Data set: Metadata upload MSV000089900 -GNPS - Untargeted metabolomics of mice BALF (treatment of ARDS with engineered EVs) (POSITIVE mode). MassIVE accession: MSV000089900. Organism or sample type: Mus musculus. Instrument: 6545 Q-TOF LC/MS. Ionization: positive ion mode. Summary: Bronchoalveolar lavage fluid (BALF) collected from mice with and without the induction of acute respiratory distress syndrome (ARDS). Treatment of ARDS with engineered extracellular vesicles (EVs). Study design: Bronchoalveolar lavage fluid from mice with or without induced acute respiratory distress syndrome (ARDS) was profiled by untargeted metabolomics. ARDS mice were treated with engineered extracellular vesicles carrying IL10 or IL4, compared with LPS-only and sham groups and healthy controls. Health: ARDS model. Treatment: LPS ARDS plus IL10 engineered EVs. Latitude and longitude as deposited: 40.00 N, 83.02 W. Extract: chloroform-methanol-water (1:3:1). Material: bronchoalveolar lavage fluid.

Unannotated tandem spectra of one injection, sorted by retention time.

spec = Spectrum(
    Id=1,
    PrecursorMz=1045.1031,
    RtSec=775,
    x=np.array([1044.6018,1044.8302,1044.8954,1045.1035,1045.3395,1045.4702]),
    h=np.array([84.9,1.4,1.0,100.0,2.0,2.6])
)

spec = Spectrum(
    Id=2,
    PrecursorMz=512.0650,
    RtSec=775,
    x=np.array([89.0620,177.1129,199.1275,221.1372,243.1524,265.1642,309.1916,368.2299,411.9299,512.0637]),
    h=np.array([2.3,2.0,1.7,2.6,3.6,2.1,4.1,1.7,2.4,100.0])
)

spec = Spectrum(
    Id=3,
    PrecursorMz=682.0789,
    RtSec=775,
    x=np.array([80.0535,89.0609,133.0880,177.1133,232.1287,551.3326,677.4658,679.2490,680.1284,682.0803]),
    h=np.array([1.3,2.3,1.7,2.3,1.4,1.3,1.4,1.3,1.6,100.0])
)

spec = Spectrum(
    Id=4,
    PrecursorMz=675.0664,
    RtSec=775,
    x=np.array([89.0630,133.0898,243.1496,663.1596,670.0670,670.4778,673.2671,673.3348,673.4031,675.0665]),
    h=np.array([1.8,1.5,2.2,1.6,1.9,1.6,1.6,1.4,2.2,100.0])
)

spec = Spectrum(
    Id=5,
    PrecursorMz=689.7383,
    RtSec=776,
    x=np.array([80.0546,133.0851,166.0919,177.1129,199.1288,243.1427,265.1600,364.7137,685.1768,689.7346]),
    h=np.array([1.2,1.3,1.9,0.7,1.0,0.9,1.0,0.9,1.3,100.0])
)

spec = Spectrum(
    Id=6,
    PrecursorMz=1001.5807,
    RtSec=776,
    x=np.array([809.2985,936.5602,976.2853,998.9337,999.6331,999.9199,1001.5804]),
    h=np.array([1.7,1.2,1.9,1.8,2.2,1.8,100.0])
)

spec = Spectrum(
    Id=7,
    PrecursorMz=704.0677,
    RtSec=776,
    x=np.array([232.1234,572.4516,635.8360,660.1442,696.7106,699.3035,701.3536,701.7673,701.9150,704.0687]),
    h=np.array([1.2,1.7,1.1,1.7,1.6,1.7,1.7,1.7,1.7,100.0])
)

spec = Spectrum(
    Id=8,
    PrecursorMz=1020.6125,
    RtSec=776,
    x=np.array([110.1090,232.1314,245.1362,441.2673,702.8980,950.7158,991.6777,1011.6188,1018.6989,1020.6110]),
    h=np.array([0.7,1.0,1.4,1.1,0.9,0.5,2.0,0.6,2.0,100.0])
)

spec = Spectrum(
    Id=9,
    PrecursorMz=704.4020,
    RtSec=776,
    x=np.array([144.0763,254.1443,298.1599,302.1803,689.2675,689.3768,696.6156,698.0391,702.1133,704.4033]),
    h=np.array([0.7,0.8,0.8,1.2,1.5,0.7,1.5,1.5,3.5,100.0])
)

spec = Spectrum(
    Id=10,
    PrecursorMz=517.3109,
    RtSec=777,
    x=np.array([133.0857,177.1103,190.0979,199.1270,221.1427,243.1527,301.8465,458.8880,512.3201,517.3105]),
    h=np.array([1.8,4.0,1.8,4.1,2.9,7.5,1.8,1.7,3.2,100.0])
)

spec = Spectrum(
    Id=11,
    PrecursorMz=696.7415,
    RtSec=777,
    x=np.array([89.0585,133.0854,177.1107,672.4988,680.4272,694.1216,694.1655,694.3184,694.8862,696.7458]),
    h=np.array([3.5,2.7,2.0,1.6,1.8,1.6,1.8,1.6,1.6,100.0])
)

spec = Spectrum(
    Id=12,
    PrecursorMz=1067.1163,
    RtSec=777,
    x=np.array([1054.0046,1067.1165]),
    h=np.array([0.6,100.0])
)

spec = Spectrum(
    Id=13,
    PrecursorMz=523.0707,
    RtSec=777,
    x=np.array([89.0581,177.1093,199.1283,221.1377,243.1548,265.1654,309.1972,427.2678,518.5360,523.0699]),
    h=np.array([1.9,2.1,1.8,6.2,2.4,3.5,3.5,2.0,2.9,100.0])
)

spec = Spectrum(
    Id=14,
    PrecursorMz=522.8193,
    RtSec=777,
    x=np.array([73.0632,133.0874,199.1231,221.1386,243.1519,265.1695,287.1823,309.1901,323.8713,522.8209]),
    h=np.array([1.6,4.0,1.8,2.7,2.2,2.0,1.5,2.5,1.5,100.0])
)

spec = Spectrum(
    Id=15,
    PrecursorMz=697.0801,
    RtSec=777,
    x=np.array([133.0869,243.1483,254.1449,623.1526,680.7145,687.5233,691.0226,693.2749,695.5381,697.0875]),
    h=np.array([1.6,1.6,1.6,1.5,1.6,1.6,1.5,1.5,1.5,100.0])
)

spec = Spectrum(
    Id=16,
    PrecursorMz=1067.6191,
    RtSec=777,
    x=np.array([1027.2660,1057.3071,1067.6193]),
    h=np.array([1.4,1.5,100.0])
)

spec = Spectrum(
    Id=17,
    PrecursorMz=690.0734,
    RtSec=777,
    x=np.array([87.0422,232.1328,507.2894,655.7427,673.9695,680.9709,685.6866,686.0672,687.2328,690.0728]),
    h=np.array([1.8,1.9,2.0,2.1,2.2,2.3,2.6,4.5,2.3,100.0])
)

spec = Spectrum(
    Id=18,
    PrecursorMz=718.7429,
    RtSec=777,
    x=np.array([221.1036,407.2332,652.6411,707.3744,713.4011,716.4829,718.7415]),
    h=np.array([0.5,1.1,0.7,0.7,0.5,1.6,100.0])
)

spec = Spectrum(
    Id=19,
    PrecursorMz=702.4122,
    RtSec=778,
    x=np.array([124.0847,188.1091,682.0734,693.0062,697.0523,698.8870,699.5247,700.6843,700.8596,702.4144]),
    h=np.array([1.1,1.3,1.1,1.9,3.4,2.1,1.9,1.9,1.5,100.0])
)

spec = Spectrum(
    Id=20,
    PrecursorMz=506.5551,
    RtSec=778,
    x=np.array([133.0835,243.1528,257.8097,265.1683,287.6824,292.9197,350.8415,501.3103,503.3090,506.5544]),
    h=np.array([2.9,2.1,1.6,3.7,2.0,2.0,1.9,1.7,1.6,100.0])
)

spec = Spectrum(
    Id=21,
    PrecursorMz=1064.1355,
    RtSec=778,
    x=np.array([133.0863,760.9565,871.8651,979.3100,984.6577,1033.6788,1048.0233,1060.1553,1064.1361]),
    h=np.array([0.6,0.8,0.9,0.7,1.1,0.7,1.8,1.8,100.0])
)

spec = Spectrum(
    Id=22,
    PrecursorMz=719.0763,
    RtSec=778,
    x=np.array([649.2891,704.0635,709.4000,711.7149,712.4122,713.8427,717.5715,719.0773]),
    h=np.array([1.0,1.3,1.5,0.6,0.9,1.0,1.5,100.0])
)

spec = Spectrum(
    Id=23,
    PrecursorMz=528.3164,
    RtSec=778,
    x=np.array([80.0522,232.1288,309.8440,389.3372,389.9062,419.2481,508.4138,516.0398,523.2924,528.3162]),
    h=np.array([2.4,2.1,1.9,1.9,1.9,1.9,2.0,1.8,2.0,100.0])
)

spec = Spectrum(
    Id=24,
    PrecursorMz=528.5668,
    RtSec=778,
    x=np.array([89.0592,221.1394,243.1512,272.8254,287.1653,337.1921,523.3243,523.5511,523.5784,528.5689]),
    h=np.array([1.5,3.7,1.4,1.4,2.9,1.4,1.9,2.1,1.5,100.0])
)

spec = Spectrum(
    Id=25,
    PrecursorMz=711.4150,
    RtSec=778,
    x=np.array([693.5476,697.8857,700.8286,702.8467,704.3436,704.5576,707.1495,707.6179,709.6211,711.4141]),
    h=np.array([1.8,1.9,1.9,1.8,1.8,1.9,1.8,3.7,1.9,100.0])
)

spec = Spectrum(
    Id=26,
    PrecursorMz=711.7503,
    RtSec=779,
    x=np.array([89.0590,133.0875,678.4649,707.9130,708.7231,709.5629,709.6559,709.8067,709.9469,711.7523]),
    h=np.array([1.9,2.0,1.7,1.8,1.7,3.4,2.5,1.9,2.1,100.0])
)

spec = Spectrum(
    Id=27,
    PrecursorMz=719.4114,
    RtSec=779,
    x=np.array([626.7937,658.8497,689.4076,692.8137,708.5236,709.7502,716.1603,716.5215,719.4131]),
    h=np.array([1.2,1.8,1.2,0.9,1.8,1.8,1.1,1.7,100.0])
)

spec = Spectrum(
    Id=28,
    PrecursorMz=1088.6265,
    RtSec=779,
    x=np.array([893.6857,1086.3142,1088.6270]),
    h=np.array([1.1,1.1,100.0])
)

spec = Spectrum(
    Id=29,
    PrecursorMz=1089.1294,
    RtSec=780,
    x=np.array([301.9964,706.8568,1010.4290,1084.9874,1085.3551,1089.1285]),
    h=np.array([1.3,1.2,0.9,1.1,0.9,100.0])
)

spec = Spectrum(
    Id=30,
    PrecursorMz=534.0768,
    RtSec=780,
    x=np.array([89.0599,177.1136,199.1272,221.1378,243.1583,265.1647,287.1776,309.1883,353.2206,534.0784]),
    h=np.array([1.7,2.2,1.8,3.9,1.7,2.0,1.6,3.2,1.8,100.0])
)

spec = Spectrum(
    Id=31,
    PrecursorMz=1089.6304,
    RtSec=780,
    x=np.array([1085.2573,1087.3419,1089.6312]),
    h=np.array([1.1,1.4,100.0])
)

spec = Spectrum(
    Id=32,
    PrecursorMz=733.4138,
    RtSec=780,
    x=np.array([245.2212,685.0763,718.7298,722.2841,726.7387,728.0988,728.8699,730.4341,731.4755,733.4180]),
    h=np.array([1.2,0.9,0.8,1.3,0.8,2.5,1.2,1.2,1.5,100.0])
)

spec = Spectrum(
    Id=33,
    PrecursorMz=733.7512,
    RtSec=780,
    x=np.array([527.3120,569.9632,716.5493,724.2203,725.9722,726.7369,730.3801,731.5521,731.5900,733.7525]),
    h=np.array([1.6,0.8,1.3,1.6,1.6,1.1,1.6,1.2,1.7,100.0])
)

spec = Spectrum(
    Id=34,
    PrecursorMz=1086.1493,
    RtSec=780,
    x=np.array([430.2435,562.2299,1062.2036,1083.2083,1086.1492]),
    h=np.array([1.7,1.1,0.8,1.7,100.0])
)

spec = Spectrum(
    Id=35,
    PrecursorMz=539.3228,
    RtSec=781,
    x=np.array([133.0854,177.1115,221.1376,243.1517,265.1720,397.7312,518.0697,534.3290,534.8268,539.3220]),
    h=np.array([1.6,3.8,2.3,2.5,1.7,1.6,1.6,1.7,1.8,100.0])
)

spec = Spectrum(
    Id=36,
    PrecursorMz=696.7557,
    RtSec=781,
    x=np.array([89.0607,177.1122,254.1403,463.2773,665.7049,681.4701,691.3125,693.4056,694.7957,696.7553]),
    h=np.array([3.0,2.7,2.2,3.4,2.2,2.2,2.2,3.1,2.3,100.0])
)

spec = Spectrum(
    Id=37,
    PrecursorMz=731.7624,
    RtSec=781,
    x=np.array([254.1426,658.3751,714.1204,726.0927,726.6206,727.6804,728.1475,728.7532,729.6050,731.7628]),
    h=np.array([2.1,1.9,1.9,2.2,2.0,2.0,1.9,1.9,1.9,100.0])
)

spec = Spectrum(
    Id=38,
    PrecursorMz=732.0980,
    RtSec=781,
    x=np.array([711.4116,712.0714,723.5984,726.4225,726.9777,727.3370,729.4213,729.9061,730.2125,732.0983]),
    h=np.array([2.7,2.6,2.4,4.3,2.3,2.3,2.4,3.1,2.4,100.0])
)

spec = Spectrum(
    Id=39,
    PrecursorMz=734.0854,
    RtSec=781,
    x=np.array([99.0429,509.3319,682.6367,725.4749,730.9083,731.4952,731.7858,731.8982,732.4001,734.0853]),
    h=np.array([0.8,0.9,1.5,1.5,0.8,1.5,1.6,1.6,1.5,100.0])
)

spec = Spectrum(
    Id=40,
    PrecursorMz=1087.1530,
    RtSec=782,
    x=np.array([89.0597,715.3800,764.1740,1019.8090,1077.6357,1079.2643,1082.1584,1085.2705,1085.5481,1087.1514]),
    h=np.array([3.0,1.7,2.6,2.6,1.4,2.6,2.6,2.7,2.7,100.0])
)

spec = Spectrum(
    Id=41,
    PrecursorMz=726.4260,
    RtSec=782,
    x=np.array([131.0702,663.6958,707.7958,719.9159,723.0426,723.7710,723.9976,724.2746,724.4586,726.4260]),
    h=np.array([2.1,2.3,2.3,2.3,2.3,2.2,2.3,2.2,2.4,100.0])
)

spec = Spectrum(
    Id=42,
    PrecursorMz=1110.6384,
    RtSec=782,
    x=np.array([994.6286,1087.5570,1106.9630,1107.1761,1110.6405]),
    h=np.array([0.7,0.7,0.7,0.7,100.0])
)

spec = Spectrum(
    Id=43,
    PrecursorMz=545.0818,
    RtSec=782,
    x=np.array([89.0597,133.0865,177.1105,221.1394,243.1541,265.1678,298.1785,309.1911,455.9580,545.0802]),
    h=np.array([3.4,1.6,3.6,1.8,3.0,3.2,1.6,4.4,2.1,100.0])
)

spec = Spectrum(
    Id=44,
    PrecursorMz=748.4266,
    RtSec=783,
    x=np.array([675.2452,726.1564,731.6149,731.7325,732.2932,740.5396,743.5981,744.6993,746.2503,748.4268]),
    h=np.array([1.0,1.0,0.9,1.1,1.0,1.1,1.1,1.0,1.8,100.0])
)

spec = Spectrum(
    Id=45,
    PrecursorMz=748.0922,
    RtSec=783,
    x=np.array([440.9371,704.8052,706.7228,707.7746,726.4290,744.1957,745.0262,745.2357,746.5761,748.0927]),
    h=np.array([1.0,0.7,1.6,1.7,0.9,1.6,1.6,1.6,1.3,100.0])
)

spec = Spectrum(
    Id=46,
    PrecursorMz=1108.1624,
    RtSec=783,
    x=np.array([133.0835,896.0842,995.8192,1037.6145,1103.8442,1104.2943,1106.1700,1106.4141,1106.4564,1108.1619]),
    h=np.array([1.0,0.9,1.8,0.7,1.8,1.7,1.8,1.4,2.3,100.0])
)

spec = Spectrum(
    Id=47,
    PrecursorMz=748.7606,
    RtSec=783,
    x=np.array([735.1291,741.7681,742.3391,742.7828,744.7471,746.1248,746.3444,746.5594,746.9974,748.7621]),
    h=np.array([1.4,1.7,1.5,1.4,1.4,1.4,1.4,1.4,1.4,100.0])
)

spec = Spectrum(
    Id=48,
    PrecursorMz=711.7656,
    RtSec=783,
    x=np.array([89.0598,177.1126,323.8535,441.2638,579.9209,704.0397,705.3981,708.7842,709.9095,711.7603]),
    h=np.array([2.9,4.9,2.4,2.6,2.4,2.4,2.5,2.5,2.5,100.0])
)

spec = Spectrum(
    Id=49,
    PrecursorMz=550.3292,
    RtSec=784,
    x=np.array([89.0585,199.1259,221.1391,243.1620,265.1662,346.2036,380.7297,413.7255,539.6119,550.3287]),
    h=np.array([1.9,3.3,2.8,2.8,2.6,2.3,2.3,2.1,2.3,100.0])
)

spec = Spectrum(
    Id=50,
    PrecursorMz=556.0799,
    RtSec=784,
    x=np.array([177.1111,199.1259,221.1390,249.7930,265.1664,298.1721,368.2301,419.4957,514.9902,556.0845]),
    h=np.array([3.9,1.4,2.1,1.6,2.9,1.6,1.7,1.6,1.4,100.0])
)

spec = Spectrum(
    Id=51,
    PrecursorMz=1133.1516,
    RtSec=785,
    x=np.array([1130.0090,1133.1544]),
    h=np.array([0.8,100.0])
)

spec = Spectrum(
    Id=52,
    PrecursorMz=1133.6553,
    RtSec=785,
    x=np.array([549.5555,1131.6235,1132.0005,1133.6561]),
    h=np.array([1.4,1.4,1.6,100.0])
)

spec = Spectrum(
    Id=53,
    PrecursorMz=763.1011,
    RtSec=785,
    x=np.array([656.4943,705.9628,757.2214,758.0490,758.5312,759.8653,760.2969,761.1763,761.2570,763.1025]),
    h=np.array([1.8,1.7,1.7,1.7,1.7,1.8,1.7,1.7,1.8,100.0])
)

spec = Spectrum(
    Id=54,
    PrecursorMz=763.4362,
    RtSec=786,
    x=np.array([81.0693,702.0626,702.2543,717.1630,757.4260,757.8099,760.8693,761.0734,761.8804,763.4382]),
    h=np.array([1.2,1.2,1.9,1.8,1.8,1.9,1.8,1.4,1.9,100.0])
)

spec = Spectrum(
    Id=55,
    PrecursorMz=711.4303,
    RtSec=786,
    x=np.array([694.6807,697.3643,703.3009,704.5727,706.2739,707.7889,708.3455,709.3043,709.8362,711.4275]),
    h=np.array([4.4,4.4,4.4,4.4,4.4,4.5,6.5,4.6,4.6,100.0])
)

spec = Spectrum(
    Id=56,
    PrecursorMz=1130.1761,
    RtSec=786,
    x=np.array([1099.5205,1099.6519,1120.2268,1125.0906,1127.3837,1128.4493,1130.1759]),
    h=np.array([0.7,0.6,1.9,1.9,0.9,1.0,100.0])
)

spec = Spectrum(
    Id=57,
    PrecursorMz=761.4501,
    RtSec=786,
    x=np.array([746.7908,750.8987,756.0490,757.1680,757.4941,757.7235,757.7672,759.1191,759.7039,761.4496]),
    h=np.array([2.5,2.6,3.0,4.2,2.4,2.4,2.5,2.5,5.6,100.0])
)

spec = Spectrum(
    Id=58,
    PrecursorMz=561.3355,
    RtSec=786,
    x=np.array([87.0449,133.0852,177.1116,201.1117,232.1279,265.1701,375.2341,389.9017,397.2498,561.3336]),
    h=np.array([1.4,2.5,3.7,1.4,1.3,1.6,1.4,1.5,1.4,100.0])
)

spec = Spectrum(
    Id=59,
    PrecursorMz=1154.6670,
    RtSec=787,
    x=np.array([530.3176,840.2613,1150.3217,1150.8485,1151.6451,1151.7347,1152.0713,1152.9703,1153.0717,1154.6655]),
    h=np.array([0.8,0.9,1.5,1.6,1.6,1.8,1.5,1.6,1.4,100.0])
)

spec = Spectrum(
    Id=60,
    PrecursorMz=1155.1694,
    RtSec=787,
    x=np.array([954.0491,1061.9539,1087.2194,1149.3662,1155.1670]),
    h=np.array([0.5,0.9,0.6,1.5,100.0])
)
